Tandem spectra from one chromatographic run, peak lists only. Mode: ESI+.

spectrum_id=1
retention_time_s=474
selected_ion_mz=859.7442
# m/z  Int.
184.0732  0.14
801.6868  1.00
859.7358  0.25

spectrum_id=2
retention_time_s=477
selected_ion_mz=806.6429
# m/z  Int.
184.0736  0.16
185.0756  0.01
186.0779  0.02
361.2717  0.03
387.2910  0.02
420.3230  0.02
446.3412  0.02
623.5025  0.02
665.5800  0.03
747.4901  0.03
747.6216  0.04
748.6139  0.02
801.6942  0.02
806.6514  1.00

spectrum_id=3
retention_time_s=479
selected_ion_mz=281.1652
# m/z  Int.
149.0219  0.56
150.0263  0.74
151.0279  1.00
206.0896  0.08
207.0920  0.16
281.1652  0.18

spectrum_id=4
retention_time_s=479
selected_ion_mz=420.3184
# m/z  Int.
118.9234  0.05
149.0197  0.03
162.9516  0.08
171.1380  0.03
231.0056  0.02
264.2626  0.05
313.0009  0.10
325.0490  0.05
367.3412  0.04
385.3514  0.04
403.3700  0.04
411.3113  0.10
411.3253  0.07
420.3172  1.00

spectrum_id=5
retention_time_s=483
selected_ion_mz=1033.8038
# m/z  Int.
413.2671  0.29
643.5283  1.00
1033.8069  0.48

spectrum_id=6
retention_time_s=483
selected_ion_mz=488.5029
# m/z  Int.
89.0628  0.07
107.0708  0.39
275.2633  0.04
289.2714  0.16
303.2988  0.04
330.2422  0.04
430.3746  0.07
430.3961  0.03
453.3448  0.10
471.4713  0.11
471.5001  0.05
488.5039  1.00

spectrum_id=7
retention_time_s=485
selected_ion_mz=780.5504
# m/z  Int.
184.0735  0.03
264.2693  0.07
361.2712  0.01
389.3105  0.01
575.4938  0.01
575.5148  0.01
597.4864  0.05
600.5859  0.01
600.6097  0.03
602.6180  0.02
618.6103  0.01
660.4829  0.01
721.4781  0.10
780.5558  1.00

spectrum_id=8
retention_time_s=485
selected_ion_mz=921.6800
# m/z  Int.
301.1404  0.07
642.5759  0.06
643.5268  1.00

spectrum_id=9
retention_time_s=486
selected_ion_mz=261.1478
# m/z  Int.
98.9761  1.00
99.9813  0.20
140.0032  0.49
141.0054  0.83
141.0372  0.06
159.0297  0.07
160.0369  0.20
169.0983  0.07
200.0190  0.22
201.0453  0.66

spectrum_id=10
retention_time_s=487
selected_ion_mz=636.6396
# m/z  Int.
59.0626  0.08
264.2663  0.34
282.2784  0.07
337.2825  0.06
339.2878  0.06
588.6235  0.06
600.6166  0.06
601.5176  0.05
618.6202  1.00
619.5618  0.06
636.6379  0.87

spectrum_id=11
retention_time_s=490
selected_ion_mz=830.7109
# m/z  Int.
184.0722  0.32
185.0764  0.07
264.2720  0.05
631.6292  0.04
632.6378  0.10
650.6528  0.43
668.6531  1.00
778.6168  0.09
812.6819  0.29
812.7134  0.15
821.7239  0.09
822.7004  0.05
823.6811  0.18

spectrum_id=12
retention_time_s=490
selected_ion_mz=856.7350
# m/z  Int.
184.0717  0.42
601.5051  0.11
673.5974  0.24
761.4973  0.22
773.5529  0.13
791.5214  0.24
796.5654  0.26
796.5961  0.41
796.6362  0.10
797.5003  0.38
797.5925  1.00
798.6208  0.64
837.6699  0.40
839.5419  0.07

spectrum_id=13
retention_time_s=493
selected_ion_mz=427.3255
# m/z  Int.
139.1150  0.02
162.9457  0.15
184.0787  0.02
185.1219  0.07
222.0096  0.03
222.0275  0.04
264.2530  0.02
264.2641  0.08
264.2767  0.09
322.2075  0.04
376.3971  0.07
418.3193  0.34
427.3276  1.00

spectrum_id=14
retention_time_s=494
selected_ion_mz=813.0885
# m/z  Int.
184.0721  1.00
185.0779  0.05
627.5128  0.06
632.6237  0.13
787.6868  0.05
788.6200  0.07
794.6805  0.11
794.7219  0.13
809.6366  0.11
810.6543  0.05

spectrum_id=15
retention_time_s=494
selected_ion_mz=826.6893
# m/z  Int.
184.0735  0.24
654.6147  0.07
778.6068  0.20
815.6999  1.00
816.7103  0.16
826.6793  0.89

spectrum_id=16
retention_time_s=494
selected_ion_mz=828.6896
# m/z  Int.
184.0737  0.11
264.2692  0.02
618.6158  0.01
630.6136  0.06
632.6532  0.01
645.4894  0.01
648.6304  0.08
810.6841  0.21
815.7122  0.01
828.6877  1.00

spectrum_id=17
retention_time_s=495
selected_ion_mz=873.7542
# m/z  Int.
184.0732  0.13
815.7023  1.00
873.7531  0.22

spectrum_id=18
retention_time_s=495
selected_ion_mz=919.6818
# m/z  Int.
654.6160  0.06
778.6129  0.16
837.6807  0.83
919.6864  1.00

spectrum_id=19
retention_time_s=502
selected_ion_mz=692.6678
# m/z  Int.
59.0632  0.05
301.1419  0.14
302.1451  0.09
413.2651  0.32
414.2695  0.47
674.6318  0.04
692.6617  1.00

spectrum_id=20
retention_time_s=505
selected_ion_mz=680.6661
# m/z  Int.
59.0625  0.15
381.3020  0.03
439.2024  0.02
495.2655  0.09
551.3264  0.10
604.6036  0.05
607.3914  0.13
663.4543  0.43
680.6666  1.00

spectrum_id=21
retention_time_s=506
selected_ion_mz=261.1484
# m/z  Int.
98.9755  1.00
99.9776  0.44
139.9982  0.30
141.0059  0.22
141.0381  0.11
158.9968  0.12
159.0288  0.12
160.0022  0.23
160.0357  0.17
201.0243  0.39

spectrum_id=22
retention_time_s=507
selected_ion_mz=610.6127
# m/z  Int.
252.2627  0.04
302.3167  0.02
339.2964  0.10
355.3195  0.03
575.5181  0.15
575.5526  0.13
592.5858  0.09
592.6067  0.23
592.6298  0.05
593.5432  0.06
593.5698  0.10
593.6035  0.08
593.6417  0.02
610.6063  1.00

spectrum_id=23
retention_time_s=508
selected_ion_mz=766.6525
# m/z  Int.
102.1285  0.09
118.1214  0.08
119.0286  0.09
184.0755  0.10
308.2873  0.06
467.3770  0.11
493.3908  0.30
577.5193  0.20
580.5421  0.10
581.5361  0.24
625.5345  0.08
706.5978  0.06
731.5655  0.06
766.6470  1.00

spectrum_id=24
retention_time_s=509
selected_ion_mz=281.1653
# m/z  Int.
122.0320  0.04
149.0232  0.51
150.0264  0.73
151.0281  1.00
205.0867  0.04
206.0899  0.06
207.0928  0.15
281.1667  0.18

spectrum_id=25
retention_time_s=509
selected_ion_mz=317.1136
# m/z  Int.
59.0623  0.01
88.1085  0.02
98.9758  0.02
128.9535  0.03
256.9641  0.22
282.2455  0.03
300.2335  0.04
317.1158  1.00

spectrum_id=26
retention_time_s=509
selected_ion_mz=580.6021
# m/z  Int.
268.2991  0.16
286.3113  0.04
301.1424  1.00
302.1453  0.90
312.3229  0.06
562.5969  0.18
563.5689  0.07
580.6014  0.58

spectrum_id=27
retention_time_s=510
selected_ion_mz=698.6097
# m/z  Int.
161.1338  0.03
273.2580  0.02
277.2272  0.03
295.2276  0.05
369.3527  0.60
371.3598  0.03
662.6357  0.06
663.5432  0.03
663.5847  0.09
680.6007  0.04
680.6486  0.04
680.6738  0.03
698.6164  1.00

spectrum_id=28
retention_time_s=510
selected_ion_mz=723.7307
# m/z  Int.
59.0632  0.07
102.1281  0.10
369.3561  0.04
370.3603  0.07
495.2662  0.16
551.3310  0.15
604.5910  0.10
607.3809  0.08
607.4066  0.21
608.5724  0.10
663.4545  1.00
664.4713  0.08
706.5030  0.11
723.7360  0.45

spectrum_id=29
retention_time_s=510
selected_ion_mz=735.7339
# m/z  Int.
59.0634  0.01
88.1133  0.15
184.0747  0.03
262.2597  0.01
264.2647  0.01
282.2813  0.01
339.2852  0.02
630.6196  0.18
648.6282  0.08
733.4058  0.01
735.7364  1.00

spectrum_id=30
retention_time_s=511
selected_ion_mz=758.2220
# m/z  Int.
147.0652  0.01
184.0732  0.09
207.0322  0.01
221.0829  0.03
281.0521  0.14
295.1036  0.01
326.9679  0.01
341.0187  0.06
355.0712  0.04
415.0369  0.04
429.0869  0.07
503.1086  0.10
741.1921  0.01
758.2248  1.00

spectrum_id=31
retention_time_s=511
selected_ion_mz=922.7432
# m/z  Int.
644.5945  1.00
778.6234  0.05
837.6719  0.11
837.7069  0.05
922.7496  0.82

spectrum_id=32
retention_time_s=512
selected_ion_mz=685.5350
# m/z  Int.
683.4498  0.02
685.5387  1.00

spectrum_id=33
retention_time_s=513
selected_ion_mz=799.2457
# m/z  Int.
59.0629  0.05
125.0029  0.03
149.0223  0.05
184.0724  0.28
338.2728  0.03
391.2843  0.35
392.2870  0.22
463.3923  0.04
636.6086  0.03
658.6078  0.03
687.5044  0.03
740.5503  0.03
781.7220  0.05
799.2504  1.00

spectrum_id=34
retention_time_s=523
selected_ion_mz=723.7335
# m/z  Int.
59.0624  0.03
88.1120  0.16
264.2694  0.01
369.3550  0.02
370.3478  0.01
495.2676  0.03
551.3320  0.04
607.3893  0.08
608.5823  0.03
618.6190  0.14
636.6288  0.04
663.4580  0.25
706.4993  0.05
723.7349  1.00

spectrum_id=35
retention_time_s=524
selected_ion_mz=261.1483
# m/z  Int.
98.9758  1.00
99.9807  0.39
140.0008  0.25
140.9910  0.09
141.0040  0.13
141.0430  0.08
158.9966  0.26
159.0290  0.10
159.9995  0.13
160.0352  0.29
201.0641  0.09
226.1426  0.06
242.9594  0.07
244.1265  0.17

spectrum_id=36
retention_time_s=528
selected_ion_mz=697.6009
# m/z  Int.
59.0628  0.20
284.2859  0.01
369.3612  0.02
370.3465  0.02
370.3701  0.02
580.5219  0.02
582.5438  0.12
621.6394  0.02
637.3292  0.02
638.6326  0.03
639.6410  0.04
679.6637  0.02
680.5923  0.02
697.6033  1.00

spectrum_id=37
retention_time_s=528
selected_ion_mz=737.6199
# m/z  Int.
88.1130  1.00
432.2874  0.06
579.5241  0.18
579.5453  0.07
614.6320  0.08
620.6403  0.09
632.6353  0.82
638.6365  0.09
638.6602  0.06
650.6500  0.38
677.4977  0.07
702.5777  0.19
720.5798  0.07
720.5986  0.10

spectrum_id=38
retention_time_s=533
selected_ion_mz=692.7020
# m/z  Int.
59.0633  0.06
264.2723  0.03
301.1409  0.15
302.1440  0.09
393.3383  0.02
413.2666  0.33
414.2719  0.38
632.6190  0.02
634.6495  0.03
657.5748  0.02
674.6340  0.03
674.6639  0.02
675.5816  0.02
692.6992  1.00

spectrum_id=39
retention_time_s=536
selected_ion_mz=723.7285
# m/z  Int.
59.0638  0.04
74.0984  0.05
264.2691  0.04
439.2028  0.04
495.2675  0.06
551.3250  0.07
607.3886  0.10
607.4211  0.03
614.6170  0.04
632.6333  0.25
650.6476  0.12
663.4518  0.49
706.5010  0.06
723.7314  1.00

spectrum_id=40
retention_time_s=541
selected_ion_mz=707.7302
# m/z  Int.
59.0632  0.31
184.0725  0.25
317.1140  0.41
429.2448  1.00
430.2482  0.15
630.5478  0.24
648.5424  0.24
672.5970  0.42
672.6171  0.22
689.6460  0.21
690.5254  0.21
690.6287  0.17
690.6599  0.44
690.7104  0.81

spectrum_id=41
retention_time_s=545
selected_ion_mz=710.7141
# m/z  Int.
59.0628  0.06
88.1127  0.06
411.3481  0.56
437.3643  0.27
439.3794  0.53
465.3939  0.48
467.4091  0.19
493.4236  0.95
521.4559  0.77
549.4882  0.30
577.5348  0.04
710.7115  1.00

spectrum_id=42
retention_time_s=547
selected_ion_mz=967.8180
# m/z  Int.
184.0724  0.10
301.1399  0.02
685.5610  0.02
687.6592  0.02
688.6630  0.02
689.5722  0.16
689.6442  0.03
689.6806  0.02
907.5350  0.02
907.6254  0.01
967.8139  1.00

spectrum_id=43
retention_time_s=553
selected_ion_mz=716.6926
# m/z  Int.
59.0624  0.18
716.6938  1.00

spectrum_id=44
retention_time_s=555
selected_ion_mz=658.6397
# m/z  Int.
360.3525  0.15
640.6302  1.00
658.6466  0.35

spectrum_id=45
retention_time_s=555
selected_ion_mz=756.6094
# m/z  Int.
337.2416  0.14
355.2554  0.01
397.3003  0.01
696.5920  0.23
756.6086  1.00

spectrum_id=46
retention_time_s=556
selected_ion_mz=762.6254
# m/z  Int.
184.0720  0.07
463.3789  0.32
465.3937  0.62
489.3932  0.07
491.4059  0.34
517.4277  0.12
519.4463  0.10
545.4574  0.14
547.4737  0.13
573.4828  0.28
575.5080  0.10
601.5196  0.28
680.6221  1.00
745.6382  0.11

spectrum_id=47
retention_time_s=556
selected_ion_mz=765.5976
# m/z  Int.
88.1132  0.02
102.1284  0.02
343.2571  0.01
465.3952  0.01
580.5436  0.04
660.6574  0.02
664.6687  0.02
678.6804  0.01
680.6246  0.19
683.6291  0.02
703.6086  0.03
765.5981  1.00

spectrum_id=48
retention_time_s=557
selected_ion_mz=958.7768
# m/z  Int.
88.1127  0.06
301.1409  0.23
649.5182  0.05
663.4441  0.04
680.6189  1.00

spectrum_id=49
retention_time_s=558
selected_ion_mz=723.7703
# m/z  Int.
88.1119  0.28
268.2977  0.03
424.3963  0.03
495.2614  0.05
551.3323  0.07
607.3974  0.05
608.5584  0.03
636.6512  0.05
636.6789  0.05
663.4582  0.39
664.4455  0.03
688.6205  0.05
706.7228  0.03
723.7709  1.00

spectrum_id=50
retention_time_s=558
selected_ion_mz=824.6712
# m/z  Int.
184.0729  0.04
264.2735  0.06
477.4128  0.03
479.4055  0.08
502.4910  0.04
505.4168  0.08
551.4943  0.05
601.5269  0.05
623.5072  0.11
806.7246  0.05
806.7535  0.15
807.6693  0.04
807.7137  0.03
824.6765  1.00

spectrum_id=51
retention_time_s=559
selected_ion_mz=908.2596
# m/z  Int.
341.0196  0.03
355.0713  0.04
429.0917  0.06
430.0925  0.03
431.0906  0.04
597.4868  0.54
599.5043  0.68
611.4736  0.04
613.4853  0.04
891.7166  0.23
908.2610  1.00

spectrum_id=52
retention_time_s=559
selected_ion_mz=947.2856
# m/z  Int.
59.0626  0.04
862.5866  0.01
880.4849  0.01
887.5878  0.02
887.6339  0.01
944.5771  0.01
947.2915  1.00

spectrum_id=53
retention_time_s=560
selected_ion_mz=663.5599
# m/z  Int.
277.2161  0.04
295.2250  0.13
369.3529  0.26
383.1374  0.04
439.2059  0.14
495.2675  0.54
551.3303  0.56
607.3925  0.68
645.6843  0.03
663.5682  1.00

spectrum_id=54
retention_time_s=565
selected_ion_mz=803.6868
# m/z  Int.
413.2659  1.00
743.4594  0.05
803.6840  0.79

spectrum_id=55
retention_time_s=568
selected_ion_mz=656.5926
# m/z  Int.
271.2270  0.05
369.3534  1.00
439.3775  0.10
591.3873  0.06
639.5792  0.14

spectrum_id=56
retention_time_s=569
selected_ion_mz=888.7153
# m/z  Int.
313.2750  0.06
337.2767  0.05
543.4409  0.12
551.4992  0.05
573.4817  0.13
575.5061  1.00
577.5110  0.12
589.4825  0.09
591.5040  0.06
601.5215  0.09
615.5007  0.18
623.5062  0.07
853.7187  0.04
871.7315  0.28

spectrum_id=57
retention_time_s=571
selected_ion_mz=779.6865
# m/z  Int.
59.0629  0.04
221.0470  0.03
222.0497  0.01
237.0466  0.01
473.3289  0.03
474.3326  0.05
490.3378  0.01
577.5113  0.02
578.5129  0.03
726.6243  0.02
743.4633  0.05
744.6246  0.28
762.6309  0.04
779.6772  1.00

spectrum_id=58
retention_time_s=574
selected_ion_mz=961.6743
# m/z  Int.
88.1134  0.03
616.4996  0.02
624.5296  0.02
625.5173  0.07
626.5237  0.11
647.5176  0.03
648.5071  0.07
649.5187  0.22
650.5239  0.47
901.6488  0.02
926.8037  0.02
944.7399  0.26
958.6956  0.02
961.6694  1.00

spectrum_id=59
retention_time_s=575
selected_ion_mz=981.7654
# m/z  Int.
221.0829  0.03
281.0490  0.07
341.0175  0.03
355.0726  0.06
356.0732  0.03
357.0630  0.03
429.0898  0.10
430.0875  0.04
431.0890  0.05
503.1176  0.03
504.1074  0.04
505.1028  0.05
921.6780  0.02
981.7767  1.00

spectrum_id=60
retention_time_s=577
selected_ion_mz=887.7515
# m/z  Int.
88.1133  0.04
550.4860  0.03
574.4941  0.03
575.5035  0.07
576.5099  0.09
599.4968  0.09
600.5046  0.17
601.5256  0.03
602.5200  0.05
827.7058  0.02
852.7409  0.02
870.7065  0.04
870.7372  0.05
887.7563  1.00

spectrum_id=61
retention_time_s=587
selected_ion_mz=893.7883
# m/z  Int.
547.4701  0.67
548.4747  1.00
571.4698  0.09
572.4749  0.17
573.4835  0.24
574.4896  0.43
595.4687  0.11
596.4730  0.24
598.4871  0.13
620.4705  0.13
622.4884  0.17
647.5020  0.11
648.5043  0.28
876.7148  0.51

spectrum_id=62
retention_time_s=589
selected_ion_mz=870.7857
# m/z  Int.
571.4694  0.20
572.4778  0.35
573.4828  0.57
574.4919  0.60
575.4976  0.75
576.5085  0.26
577.5115  0.27
596.4763  0.26
597.4803  0.42
598.4911  0.28
599.4965  0.40
601.5087  0.16
835.7078  0.14
853.7239  1.00

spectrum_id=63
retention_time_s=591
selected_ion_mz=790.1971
# m/z  Int.
184.0743  0.28
185.0739  0.10
205.1586  0.10
491.4062  0.31
493.4164  0.20
517.4221  0.34
523.4780  0.23
549.4966  0.12
551.5030  1.00
577.5135  0.08
577.5322  0.28
605.5329  0.18
605.5518  0.37
605.5755  0.15

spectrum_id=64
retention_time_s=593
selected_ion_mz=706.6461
# m/z  Int.
109.1026  0.05
121.1042  0.03
149.1314  0.04
175.1508  0.03
191.1689  0.03
231.2124  0.04
259.2466  0.05
298.2711  0.03
327.2977  0.05
409.3696  0.03
409.3885  0.18
689.5803  0.09
689.7095  0.13
706.6503  1.00

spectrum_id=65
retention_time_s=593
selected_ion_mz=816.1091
# m/z  Int.
184.0741  0.96
185.0723  0.07
339.2873  0.06
517.4338  0.15
534.5278  0.08
543.4388  0.61
549.4718  0.10
549.4883  0.32
551.5077  0.60
575.5142  0.40
577.5247  1.00
758.5133  0.07
758.5528  0.23
799.6584  0.15

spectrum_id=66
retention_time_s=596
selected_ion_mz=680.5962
# m/z  Int.
295.2296  0.08
369.3533  1.00
495.2654  0.14
551.3270  0.16
607.3937  0.29
663.4532  0.87
663.5756  0.27
680.6043  0.15

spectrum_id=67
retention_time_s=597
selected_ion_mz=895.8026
# m/z  Int.
285.2215  0.10
313.2744  0.10
549.4883  0.11
550.4920  0.16
573.4892  0.21
574.4923  0.36
575.5036  0.70
576.5066  1.00
597.4894  0.16
598.4924  0.32
621.4887  0.21
622.4919  0.46
624.5071  0.14
878.7319  0.63

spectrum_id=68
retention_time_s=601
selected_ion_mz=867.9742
# m/z  Int.
88.1138  0.34
523.4805  1.00
549.4874  0.30
563.7922  0.46
565.8104  0.42
578.5226  0.59
579.5214  0.93
580.5311  0.47
595.4739  0.32
611.8774  0.30
612.8784  0.26
612.8980  0.25
623.5046  0.51
851.7455  0.37

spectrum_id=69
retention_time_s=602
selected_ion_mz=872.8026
# m/z  Int.
572.4758  0.12
573.4862  0.29
574.4917  0.54
575.4978  0.83
576.5070  0.76
577.5101  0.81
578.5209  0.09
597.4883  0.17
598.4913  0.57
599.4957  0.76
600.5068  0.15
601.5121  0.21
837.7275  0.15
855.7366  1.00

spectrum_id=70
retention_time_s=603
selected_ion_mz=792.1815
# m/z  Int.
184.0797  0.26
493.4224  0.63
495.4443  0.74
495.4640  0.32
519.4543  0.60
521.4658  0.54
547.4791  1.00
549.4898  0.22
551.5165  0.22
577.5229  0.34
607.5695  0.35
651.5472  0.36
774.7675  0.40
774.7812  0.40

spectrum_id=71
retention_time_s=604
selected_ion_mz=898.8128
# m/z  Int.
575.5006  0.17
576.5097  0.36
577.5114  0.35
598.4937  0.35
599.4985  0.54
600.5084  0.46
601.5137  0.61
602.5248  0.42
603.5272  0.44
624.5083  0.20
625.5110  0.29
626.5234  0.13
627.5257  0.16
881.7530  1.00

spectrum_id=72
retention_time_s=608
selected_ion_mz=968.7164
# m/z  Int.
88.1124  1.00
89.1159  0.19
102.1295  0.06
575.4974  0.21
577.5204  0.18
578.5229  0.42
579.5214  0.27
599.4875  0.06
601.5221  0.10
623.5052  0.15
902.7379  0.10
951.6398  0.06
951.7852  0.13
951.8138  0.09

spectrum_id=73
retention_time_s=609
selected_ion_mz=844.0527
# m/z  Int.
263.2620  0.19
523.4612  0.13
545.4471  0.13
547.4520  0.26
547.4759  0.13
551.4961  0.26
569.4517  0.15
571.4706  0.40
573.4882  0.29
577.5213  1.00
599.4912  0.20
603.5258  0.13
826.7953  0.16
827.6851  0.18

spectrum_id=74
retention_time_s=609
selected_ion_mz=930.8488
# m/z  Int.
74.0982  0.02
102.1285  0.29
913.7538  0.01
927.8799  0.01
930.8442  1.00

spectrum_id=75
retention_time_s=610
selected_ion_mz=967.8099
# m/z  Int.
88.1127  1.00
89.1159  0.10
577.5228  0.25
578.5256  0.35
901.7271  0.06
932.7564  0.06
950.7488  0.08
950.7987  0.61

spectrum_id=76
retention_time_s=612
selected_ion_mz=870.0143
# m/z  Int.
264.2679  0.29
523.4759  0.26
547.4831  0.17
549.5018  0.27
551.5024  1.00
573.4983  0.26
577.5165  0.26
588.5911  0.22
589.6103  0.24
596.4619  0.18
597.4906  0.82
598.4922  0.18
599.4940  0.29
853.7290  0.33

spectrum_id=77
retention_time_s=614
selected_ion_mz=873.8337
# m/z  Int.
261.2220  0.14
313.2744  0.10
573.4882  0.47
574.4917  0.69
575.5030  0.69
576.5059  0.91
577.5188  0.58
578.5220  0.80
599.5036  0.69
600.5068  1.00
601.5212  0.16
602.5213  0.33
838.7394  0.22
856.7476  0.98

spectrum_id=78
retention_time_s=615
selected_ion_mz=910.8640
# m/z  Int.
287.2358  0.08
339.2898  0.10
563.5030  0.22
577.5203  0.67
589.5200  1.00
591.5334  0.26
611.5030  0.49
612.6094  0.13
613.5196  0.17
623.5031  0.24
625.5189  0.23
637.5200  0.46
892.8506  0.81
893.7597  0.71

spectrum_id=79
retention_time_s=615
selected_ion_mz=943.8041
# m/z  Int.
88.1126  1.00
89.1156  0.11
632.5667  0.06
926.7932  0.06

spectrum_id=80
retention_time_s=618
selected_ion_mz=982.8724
# m/z  Int.
102.1283  0.25
575.5095  0.01
982.8781  1.00

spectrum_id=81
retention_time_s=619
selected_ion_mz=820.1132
# m/z  Int.
184.0802  0.20
369.3437  0.31
520.5427  0.25
521.4527  0.17
523.4695  1.00
538.5437  0.34
547.4549  0.41
547.4653  0.98
549.4654  0.13
549.4935  0.26
549.5039  0.38
551.4881  0.26
575.4835  0.26
802.7914  0.31

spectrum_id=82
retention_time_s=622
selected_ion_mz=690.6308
# m/z  Int.
369.3526  0.41
370.3556  1.00
371.3576  0.64
673.5728  0.05

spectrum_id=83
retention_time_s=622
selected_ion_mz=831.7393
# m/z  Int.
313.2695  0.02
549.4784  0.06
549.4990  0.03
549.5181  0.02
551.5040  0.31
575.5020  0.36
577.5233  0.12
603.5294  0.03
813.7098  0.02
813.7422  0.06
831.7371  1.00

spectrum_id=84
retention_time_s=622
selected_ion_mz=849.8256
# m/z  Int.
263.2381  0.04
549.4894  0.27
550.4929  0.44
551.5041  0.52
552.5070  0.72
575.5042  0.70
576.5076  1.00
577.5201  0.21
578.5229  0.39
604.5406  0.10
832.7505  0.08

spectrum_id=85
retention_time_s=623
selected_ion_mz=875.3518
# m/z  Int.
263.2376  0.07
575.5035  0.91
576.5073  0.48
577.5181  0.84
578.5221  0.46
601.5192  1.00
602.5236  0.62
603.5355  0.12
604.5377  0.10
857.7635  0.12
858.7658  0.24

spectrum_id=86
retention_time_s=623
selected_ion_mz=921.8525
# m/z  Int.
88.1139  0.06
102.1292  0.05
606.5666  0.04
612.8969  0.05
613.8907  0.09
614.8990  0.40
615.8972  0.90
616.8962  0.90
617.9078  0.25
921.8643  1.00

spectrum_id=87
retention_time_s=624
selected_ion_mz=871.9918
# m/z  Int.
265.2581  0.12
549.4957  0.11
550.4788  0.12
551.4977  0.23
573.4877  0.34
574.4904  0.21
575.5107  1.00
577.5225  0.12
588.5950  0.13
598.4949  0.24
599.5042  0.73
601.5271  0.32
604.5266  0.11
855.7665  0.19

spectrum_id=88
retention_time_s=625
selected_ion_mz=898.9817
# m/z  Int.
313.2670  0.12
551.5048  1.00
577.5213  0.41
579.5354  0.22
597.4883  0.08
599.5046  0.17
601.5200  0.12
625.5195  0.54
881.7625  0.28

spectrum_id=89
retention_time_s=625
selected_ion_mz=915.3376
# m/z  Int.
609.8690  0.06
610.8745  0.50
611.8810  0.53
612.8873  0.36
613.8921  0.14
915.3350  1.00

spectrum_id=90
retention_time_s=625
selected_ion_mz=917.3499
# m/z  Int.
611.8807  0.15
612.8854  0.84
613.8924  0.63
614.8965  0.09
917.3477  1.00

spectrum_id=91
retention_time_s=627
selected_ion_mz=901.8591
# m/z  Int.
577.5205  0.30
578.5235  0.46
599.5049  0.32
600.5085  0.54
601.5193  0.74
602.5224  1.00
603.5355  0.63
604.5385  0.87
605.5532  0.11
606.5540  0.23
627.5367  0.30
628.5400  0.57
866.7714  0.18
884.7807  0.90

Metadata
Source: Homo sapiens
Method: reversed-phase LC-MS QTOF positive mode
Material: plasma
Neuropathy: no neuropathy
Clinical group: Diabetic
Project: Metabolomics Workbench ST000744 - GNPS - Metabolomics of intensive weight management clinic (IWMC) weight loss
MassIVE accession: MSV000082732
